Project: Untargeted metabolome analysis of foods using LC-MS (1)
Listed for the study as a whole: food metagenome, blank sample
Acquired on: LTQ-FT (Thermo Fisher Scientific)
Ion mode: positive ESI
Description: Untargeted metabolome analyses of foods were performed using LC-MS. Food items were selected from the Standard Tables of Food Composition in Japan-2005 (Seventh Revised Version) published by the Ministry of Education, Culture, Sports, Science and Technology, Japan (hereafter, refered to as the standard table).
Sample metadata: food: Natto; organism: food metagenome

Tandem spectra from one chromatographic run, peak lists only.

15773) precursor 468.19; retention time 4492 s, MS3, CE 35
strong (>30%): 321.1805
medium (5-30%): 293.3053 440.3625

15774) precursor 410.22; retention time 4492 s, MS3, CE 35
strong (>30%): 263.1472 245.0112 217.0912
medium (5-30%): 392.3242 166.2162 119.9563

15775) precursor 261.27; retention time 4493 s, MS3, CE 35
strong (>30%): 243.1664
medium (5-30%): 163.1057 149.0888 173.1390 147.0588 135.1040 187.1604 98.9702 165.1834 214.9271 161.0079 179.0517
weak (<5%): 131.0569 120.9643 177.0571 145.0046 169.2102

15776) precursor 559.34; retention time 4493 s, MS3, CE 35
strong (>30%): 460.2816
medium (5-30%): 347.1337 531.3654 329.1264

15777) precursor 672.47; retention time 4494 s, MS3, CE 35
strong (>30%): 559.2903
medium (5-30%): 460.4284 347.1100
weak (<5%): 644.2663 390.1760

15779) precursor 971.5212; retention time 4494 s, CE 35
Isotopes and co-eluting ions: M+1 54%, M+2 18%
strong (>30%): 958.6511 953.5146 739.1829 959.2886 736.9583 790.1317 915.4326 839.7628 952.8149 855.9362 423.3514 577.5961 437.4374 581.1768 854.4258 774.1721 645.0587 468.8661
medium (5-30%): 925.5712 688.7146 830.4529 901.0557 945.3795 932.9507 583.1080 709.0966 615.4008 879.2385

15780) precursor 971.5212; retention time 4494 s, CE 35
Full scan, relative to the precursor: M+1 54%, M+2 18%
strong (>30%): 925.3971 907.0247 898.8598 826.5356 593.1274 953.6218 722.3410 793.6603 886.7238 750.6171 827.2571 855.3124 889.5521 943.5045 870.7585 472.2573 950.6402 614.9174 745.5563 742.5663 656.2280 900.4293 696.4218 448.1874 740.3408 732.5460 639.6114 955.8906

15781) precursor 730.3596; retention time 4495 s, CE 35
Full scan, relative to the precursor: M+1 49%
strong (>30%): 468.1790 410.3109 263.1107 321.1033 469.1927
medium (5-30%): 293.1512 322.1432 565.1480 411.2663 264.1963
weak (<5%): 712.4038 566.2691 713.4891

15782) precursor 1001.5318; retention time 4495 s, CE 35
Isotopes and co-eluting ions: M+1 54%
strong (>30%): 982.6689 919.5950 757.1740 839.2434 684.2618 833.6810 523.1842 983.6798 863.0992 808.0513 726.8260 888.5327 575.7271
medium (5-30%): 884.6154 702.0613 459.7643 774.5146 935.6304 829.2563 885.4891 561.1073 691.6040 957.7097 883.3867 941.6797 779.6646 743.5428 405.4426

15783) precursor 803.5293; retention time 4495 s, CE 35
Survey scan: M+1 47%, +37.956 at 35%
strong (>30%): 559.3059 672.4454 460.2408
medium (5-30%): 347.2037 785.2619 319.1516
weak (<5%): 644.4756

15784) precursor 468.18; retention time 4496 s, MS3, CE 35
strong (>30%): 321.0521
medium (5-30%): 293.2522
weak (<5%): 440.1548

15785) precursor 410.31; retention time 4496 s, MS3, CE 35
strong (>30%): 263.2174 245.0980 217.1671
medium (5-30%): 166.1400 392.2376
